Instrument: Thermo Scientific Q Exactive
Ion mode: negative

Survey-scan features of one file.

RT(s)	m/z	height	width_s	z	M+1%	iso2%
167	666.535	3.7e5	4	-	-	-
167	71.013	3.6e5	6	-	-	-
167	283.413	3.1e5	5	-	-	-
167	616.223	2.6e5	3	-	-	-
167	848.381	2.5e5	3	-	-	-
167	349.202	2.3e5	3	-	-	-
167	123.045	1.9e5	5	-	-	-
167	351.146	1.9e5	3	-	-	-
167	298.246	1.7e5	4	-	-	-
167	397.281	1.6e5	6	-	-	-
167	309.134	1.1e5	6	-	-	-
167	93.034	3.6e5	8	-	-	-
167	100.933	2.3e5	2	-	-	-
167	479.338	2.0e5	5	-	-	-
167	547.294	7.3e5	5	1	37	-
167	390.054	7.1e5	3	-	-	-
167	255.364	6.3e5	4	-	-	-
167	428.338	5.0e5	7	-	-	-
167	429.195	5.0e5	7	-	-	-
167	352.321	4.7e5	5	-	-	-
167	371.281	4.6e5	4	-	-	-
167	183.066	3.7e5	5	-	-	-
167	195.139	2.3e5	6	-	-	-
167	298.046	2.2e5	2	-	-	-
167	387.238	2.1e5	2	-	-	-
167	136.991	1.9e5	5	-	-	-
167	374.263	1.8e5	2	-	-	-
167	116.921	1.7e5	6	-	-	-
167	97.450	1.3e5	5	-	-	-
167	281.176	1.0e5	3	-	-	-
168	80.894	4.1e5	3	-	-	-
168	357.207	3.9e5	5	-	-	-
168	415.138	3.7e5	6	-	-	-
168	78.897	3.2e5	3	-	-	-
168	82.954	2.8e5	6	-	-	-
168	453.203	2.6e5	3	-	-	-
168	154.014	2.3e5	6	-	-	-
168	79.957	2.0e5	2	-	-	-
168	363.264	3.4e5	4	-	-	-
168	379.015	1.9e5	2	-	-	-
168	199.134	1.7e5	3	-	-	-
168	540.298	1.6e5	2	-	-	-
168	233.012	1.5e5	3	-	-	-
168	503.717	1.5e5	3	-	-	-
169	129.092	8.2e5	6	-	-	-
169	771.504	5.2e5	5	1	53	-
169	76.970	4.7e5	9	-	-	-
169	135.971	3.9e5	30	-	-	-
169	519.202	3.2e5	5	-	-	-
169	78.941	3.0e5	4	-	-	-
169	803.494	2.6e5	3	1	68	-
169	451.205	2.5e5	5	-	-	-
169	373.278	2.2e5	5	-	-	-
169	368.316	1.9e5	3	-	-	-
169	181.017	1.6e5	6	-	-	-
169	377.271	9.8e4	3	-	-	-
169	743.472	8.2e5	4	1	50	-
169	449.174	7.6e5	4	-	-	-
169	495.119	6.2e5	4	1	28	-
169	297.243	6.2e5	5	-	-	-
169	390.534	6.1e5	3	-	-	-
169	267.090	6.1e5	28	-	-	-
169	417.603	5.6e5	5	-	-	-
169	493.121	5.2e5	5	1	32	-
169	175.024	4.9e5	6	-	-	-
169	457.186	3.9e5	5	-	-	-
169	115.040	3.9e5	10	-	-	-
169	451.305	3.7e5	6	-	-	-
169	215.014	3.4e5	16	-	-	-
169	329.190	3.3e5	4	-	-	-
169	468.159	3.3e5	11	-	-	-
169	827.400	3.2e5	3	1	62	-
169	459.201	2.7e5	6	-	-	-
169	315.057	2.3e5	3	-	-	-
169	577.374	2.3e5	5	-	-	-
169	124.991	2.3e5	5	-	-	-
169	163.076	2.0e5	3	-	-	-
169	470.729	1.9e5	2	-	-	-
169	121.014	1.9e5	2	-	-	-
169	180.038	1.6e5	3	-	-	-
169	359.207	1.5e5	3	-	-	-
169	96.977	9.7e4	3	-	-	-
169	112.955	7.6e5	10	-	-	-
169	85.029	3.3e5	9	-	-	-
169	472.886	2.4e5	5	-	-	-
169	459.369	1.9e5	3	-	-	-
169	229.958	1.2e5	10	-	-	-
170	417.057	5.8e5	6	-	-	-
170	461.347	4.5e5	5	1	40	-
170	426.321	1.6e5	3	-	-	-
170	254.882	1.3e5	3	-	-	-
170	138.019	5.7e5	11	-	-	-
170	472.893	2.3e5	3	-	-	-
170	80.940	1.8e5	3	-	-	-
170	344.157	1.4e5	2	-	-	-
170	230.996	1.4e5	5	-	-	-
170	409.271	1.3e5	2	-	-	-
170	393.227	1.2e5	2	-	-	-
170	458.189	1.1e5	2	-	-	-
170	488.247	5.8e5	6	-	-	-
170	333.228	3.3e5	5	-	-	-
170	133.066	3.0e5	5	-	-	-
170	335.151	1.9e5	4	-	-	-
170	120.016	1.9e5	10	-	-	-
170	239.128	1.8e5	9	-	-	-
170	450.177	1.7e5	4	-	-	-
170	297.280	1.3e5	11	-	-	-
170	487.400	1.3e5	7	-	-	-
170	313.119	3.4e5	5	-	-	-
170	113.024	2.0e5	2	-	-	-
170	277.155	1.9e5	5	-	-	-
170	194.905	1.8e5	3	-	-	-
170	373.296	1.7e5	4	-	-	-
170	431.314	1.2e5	5	-	-	-
171	390.547	4.3e5	6	-	-	-
171	478.226	2.5e5	9	1	35	-
171	299.259	1.9e5	4	-	-	-
171	453.221	1.8e5	4	-	-	-
171	831.525	1.5e5	1	-	-	-
171	542.315	1.4e5	4	-	-	-
171	137.986	1.3e5	4	-	-	-
171	228.204	1.1e5	10	-	-	-
171	361.023	3.8e5	5	-	-	-
171	305.248	2.3e5	5	-	-	-
171	300.987	2.0e5	4	-	-	-
171	455.220	1.6e5	3	-	-	-
171	489.250	1.6e5	7	-	-	-
171	265.127	1.6e5	6	-	-	-
171	455.315	1.4e5	3	-	-	-
171	388.156	1.3e5	6	-	-	-
171	331.264	1.3e5	9	-	-	-
171	385.178	1.1e5	3	-	-	-
171	533.217	3.7e5	4	-	-	-
171	282.252	3.0e5	12	-	-	-
171	505.186	2.9e5	6	-	-	-
171	264.631	2.5e5	8	-	-	-
171	926.471	2.5e5	3	1	53	-
171	118.030	1.7e5	5	-	-	-
171	465.103	1.5e5	3	-	-	-
171	165.055	1.3e5	3	-	-	-
171	97.029	1.2e5	3	-	-	-
172	403.269	3.3e5	5	1	30	-
172	374.045	2.7e5	6	-	-	-
172	448.216	2.5e5	7	1	43	-
172	227.129	2.3e5	6	-	-	-
172	492.278	1.8e5	8	-	-	-
172	116.050	1.2e5	3	-	-	-
172	330.252	1.0e5	7	-	-	-
172	253.123	1.0e5	5	-	-	-
172	421.260	1.0e5	4	-	-	-
172	445.199	7.2e5	5	-	-	-
172	445.185	4.5e5	5	1	23	-
172	136.040	3.0e5	5	-	-	-
172	264.625	2.1e5	4	-	-	-
172	430.354	2.0e5	4	-	-	-
172	155.071	1.7e5	12	-	-	-
172	162.056	1.7e5	4	-	-	-
172	283.155	1.7e5	7	-	-	-
172	83.014	1.3e5	12	-	-	-
172	302.220	1.2e5	5	-	-	-
172	127.040	1.2e5	17	-	-	-
172	217.011	1.2e5	12	-	-	-
172	145.087	1.1e5	7	-	-	-
172	221.118	1.0e5	5	-	-	-
172	226.061	2.1e5	5	-	-	-
172	534.220	1.2e5	4	-	-	-
172	343.131	1.1e5	3	-	-	-
173	209.118	1.2e5	8	-	-	-
173	485.248	1.2e5	5	-	-	-
173	267.160	9.8e4	8	-	-	-
173	313.238	4.2e5	7	-	-	-
173	513.921	3.9e5	3	-	-	-
173	140.919	2.1e5	6	-	-	-
173	157.050	1.5e5	9	-	-	-
173	301.005	1.3e5	5	-	-	-
173	173.118	1.3e5	5	-	-	-
173	255.105	1.3e5	2	-	-	-
173	215.165	1.3e5	5	-	-	-
173	169.087	1.3e5	12	-	-	-
173	183.102	1.3e5	10	-	-	-
173	221.082	1.2e5	6	-	-	-
173	301.165	1.1e5	3	-	-	-
173	158.126	1.0e5	7	-	-	-
173	373.045	8.3e5	7	-	-	-
173	923.503	5.9e5	5	1	44	23
173	446.201	3.9e5	7	1	34	-
173	178.844	3.1e5	5	-	-	-
173	704.295	2.8e5	4	-	-	-
173	180.842	2.6e5	5	-	-	-
173	211.097	1.5e5	5	-	-	-
173	270.207	1.5e5	5	-	-	-
173	281.139	1.4e5	6	-	-	-
173	193.123	1.4e5	6	-	-	-
173	682.380	1.4e5	6	-	-	-
173	265.144	1.2e5	6	-	-	-
173	474.256	1.2e5	4	-	-	-
173	352.212	1.2e5	5	-	-	-
173	444.332	1.1e5	6	-	-	-
173	365.196	1.0e5	6	-	-	-
173	323.186	9.9e4	6	-	-	-
174	149.009	5.3e5	4	-	-	-
174	513.912	5.2e5	2	-	-	-
174	166.040	4.0e5	4	-	-	-
174	514.645	3.1e5	2	-	-	-
174	159.064	2.3e5	8	-	-	-
174	185.118	2.2e5	6	-	-	-
174	140.035	1.4e5	31	-	-	-
174	448.240	1.4e5	2	-	-	-
174	116.080	1.3e5	6	-	-	-
174	269.139	1.2e5	12	-	-	-
174	154.947	1.1e5	5	-	-	-
174	511.899	1.1e5	2	-	-	-
174	178.027	1.1e5	5	-	-	-
174	141.055	1.1e5	5	-	-	-
174	169.050	9.8e4	4	-	-	-
174	514.666	3.4e5	4	-	-	-
174	86.024	1.7e5	64	-	-	-
174	445.317	1.6e5	3	-	-	-
174	187.097	1.3e5	15	-	-	-
174	327.181	1.2e5	6	-	-	-
174	401.160	1.0e5	2	-	-	-
174	460.216	3.9e5	7	-	-	-
174	681.376	2.4e5	6	-	-	-
174	142.917	2.1e5	5	-	-	-
174	515.658	1.5e5	5	-	-	-
174	113.061	1.3e5	11	-	-	-
174	512.636	1.3e5	4	-	-	-
174	279.160	1.3e5	12	-	-	-
174	191.107	1.2e5	6	-	-	-
174	185.154	1.1e5	12	-	-	-
174	120.020	1.1e5	12	-	-	-
174	314.242	1.0e5	4	-	-	-
174	213.113	1.0e5	6	-	-	-
174	171.066	9.8e4	6	-	-	-
175	270.617	5.3e5	6	-	-	-
175	209.045	3.3e5	5	-	-	-
175	405.286	2.5e5	5	-	-	-
175	574.268	2.4e5	5	1	41	-
175	431.338	1.9e5	5	-	-	-
175	95.980	1.8e5	10	-	-	-
175	705.298	1.0e5	5	-	-	-
175	513.904	4.0e5	3	1	28	-
175	260.104	3.7e5	5	1	18	-
175	122.033	2.5e5	6	-	-	-
175	331.191	1.5e5	7	-	-	-
175	112.985	1.4e5	6	-	-	-
175	480.377	1.4e5	4	-	-	-
175	241.217	1.2e5	10	-	-	-
175	241.039	7.0e5	4	-	-	-
175	171.102	6.3e5	7	1	11	-
175	224.027	3.0e5	5	-	-	-
175	340.184	2.4e5	6	2	47	-
175	225.025	2.1e5	4	-	-	-
175	377.254	1.7e5	4	-	-	-
175	242.038	1.3e5	3	-	-	-
175	221.104	1.2e5	5	-	-	-
175	461.311	1.2e5	3	-	-	-
175	135.045	3.1e5	8	-	-	-
175	151.040	2.3e5	9	-	-	-
175	272.127	2.1e5	9	-	-	-
175	333.207	2.0e5	7	-	-	-
175	271.119	1.9e5	7	-	-	-
175	185.082	1.5e5	13	-	-	-
175	311.222	1.4e5	8	-	-	-
175	810.528	1.1e5	10	-	-	-
175	339.145	1.0e5	4	-	-	-
175	881.516	9.7e4	4	-	-	-
176	297.170	2.0e5	12	-	-	-
176	199.097	1.4e5	11	-	-	-
176	243.171	1.3e5	5	-	-	-
176	241.108	1.2e5	9	-	-	-
176	301.060	1.2e5	4	-	-	-
176	317.175	1.1e5	4	-	-	-
176	479.373	3.1e5	4	-	-	-
176	462.232	2.5e5	9	-	-	-
176	464.247	2.1e5	8	-	-	-
176	535.197	1.5e5	5	-	-	-
176	215.092	1.1e5	7	-	-	-
176	834.527	9.7e4	10	-	-	-
176	101.061	4.0e5	64	-	-	-
176	436.216	2.1e5	6	-	-	-
176	217.061	1.3e5	3	-	-	-
176	434.200	1.3e5	6	-	-	-
176	806.497	1.1e5	7	-	-	-
176	462.195	1.0e5	5	-	-	-
177	857.517	5.6e5	4	1	49	19
177	490.263	3.1e5	9	-	-	-
177	883.532	2.3e5	4	1	59	-
177	277.015	2.2e5	3	-	-	-
177	467.314	2.0e5	4	-	-	-
177	99.045	1.5e5	11	-	-	-
177	196.842	1.2e5	2	-	-	-
177	137.892	1.1e5	2	-	-	-
177	160.076	1.0e5	3	-	-	-
177	449.173	4.2e5	4	-	-	-
177	762.507	3.8e5	3	1	48	-
177	225.007	1.9e5	10	-	-	-
177	738.507	1.6e5	4	1	48	-
177	206.082	1.6e5	7	-	-	-
177	279.012	1.2e5	2	-	-	-
177	347.207	1.0e5	7	-	-	-
177	271.625	5.8e5	8	-	-	-
177	146.024	2.8e5	6	-	-	-
177	300.025	1.9e5	4	-	-	-
177	451.169	1.3e5	4	-	-	-
177	127.076	1.1e5	13	-	-	-
177	354.013	1.1e5	3	-	-	-
177	409.272	1.0e5	3	-	-	-
178	404.293	1.3e5	3	-	-	-
178	301.023	1.3e5	3	-	-	-
178	192.066	6.8e5	8	-	-	-
178	355.010	2.3e5	3	-	-	-
178	450.176	1.3e5	5	-	-	-
178	342.134	1.3e5	3	-	-	-
178	337.215	1.2e5	4	-	-	-
178	409.188	1.1e5	5	-	-	-
178	271.155	1.0e5	11	-	-	-
178	331.143	5.0e5	4	2	46	-
178	353.013	4.3e5	4	-	-	-
178	332.151	1.7e5	4	-	-	-
178	420.287	1.4e5	5	-	-	-
178	513.919	1.4e5	3	-	-	-
178	305.175	1.4e5	6	-	-	-
178	341.137	1.0e5	5	-	-	-
179	285.207	5.6e5	5	-	-	-
179	87.045	4.1e5	67	-	-	-
179	354.134	1.9e5	3	-	-	-
179	283.191	1.6e5	6	-	-	-
179	344.149	1.3e5	4	-	-	-
179	333.192	1.2e5	7	-	-	-
179	345.165	1.1e5	5	-	-	-
179	403.234	1.1e5	9	-	-	-
179	343.142	1.0e5	2	-	-	-
179	291.124	1.0e5	7	-	-	-
179	436.283	1.0e5	3	-	-	-
179	643.288	5.5e5	5	1	34	-
179	412.216	5.3e5	5	1	26	-
179	408.184	5.2e5	5	-	-	-
179	451.213	4.0e5	5	1	33	-
179	531.282	3.2e5	6	-	-	-
179	663.291	2.8e5	5	-	-	-
179	384.185	2.6e5	5	-	-	-
179	428.172	2.1e5	5	-	-	-
179	299.186	2.1e5	9	-	-	-
179	319.176	1.8e5	5	-	-	-
179	888.573	1.8e5	6	1	52	59
179	629.366	1.7e5	4	-	-	-
179	400.180	1.5e5	5	-	-	-
179	917.538	1.4e5	6	-	-	-
179	951.543	1.4e5	5	-	-	-
179	529.311	1.2e5	5	-	-	-
179	333.147	1.0e5	3	-	-	-
179	391.212	1.0e5	6	-	-	-
179	604.322	6.2e5	5	-	-	-
179	571.288	3.3e5	5	1	36	-
179	367.212	3.0e5	7	-	-	-
179	645.304	2.5e5	5	1	32	-
179	477.281	2.4e5	5	-	-	-
179	361.181	2.2e5	4	-	-	-
179	540.330	2.0e5	5	-	-	-
179	479.298	1.8e5	5	-	-	-
179	949.527	1.8e5	5	1	50	-
179	437.267	1.7e5	5	-	-	-
179	511.703	1.4e5	4	-	-	-
179	325.202	1.4e5	11	-	-	-
179	504.242	1.4e5	7	-	-	-
179	341.197	1.3e5	6	-	-	-
179	652.383	1.3e5	5	-	-	-
179	934.536	1.2e5	3	-	-	-
179	460.270	1.1e5	6	-	-	-
179	932.521	1.0e5	2	-	-	-
180	544.268	2.7e5	5	1	29	-
180	597.305	2.1e5	5	-	-	-
180	353.233	1.5e5	11	-	-	-
180	482.257	1.2e5	4	-	-	-
180	427.169	8.3e5	5	-	-	-
180	584.356	8.2e5	5	1	33	9
180	462.286	6.6e5	6	1	31	-
180	628.361	5.1e5	5	-	-	-
180	568.267	4.3e5	5	1	39	-
180	257.176	3.9e5	5	-	-	-
180	528.309	3.9e5	5	-	-	-
180	181.077	3.2e5	4	-	-	-
180	620.334	3.0e5	5	1	40	-
180	618.341	2.4e5	4	-	-	-
180	174.056	2.3e5	5	-	-	-
180	426.195	2.2e5	5	-	-	-
180	331.176	1.9e5	6	-	-	-
180	428.211	1.9e5	5	-	-	-
180	278.153	1.7e5	4	-	-	-
180	680.414	1.7e5	5	-	-	-
180	369.228	1.6e5	5	-	-	-
180	546.314	1.5e5	5	-	-	-
180	273.171	1.5e5	5	-	-	-
180	474.146	1.3e5	5	-	-	-
180	606.376	1.3e5	5	-	-	-
180	935.547	1.2e5	5	-	-	-
180	606.312	1.2e5	5	-	-	-
180	231.123	1.2e5	5	-	-	-
180	365.197	1.1e5	4	-	-	-
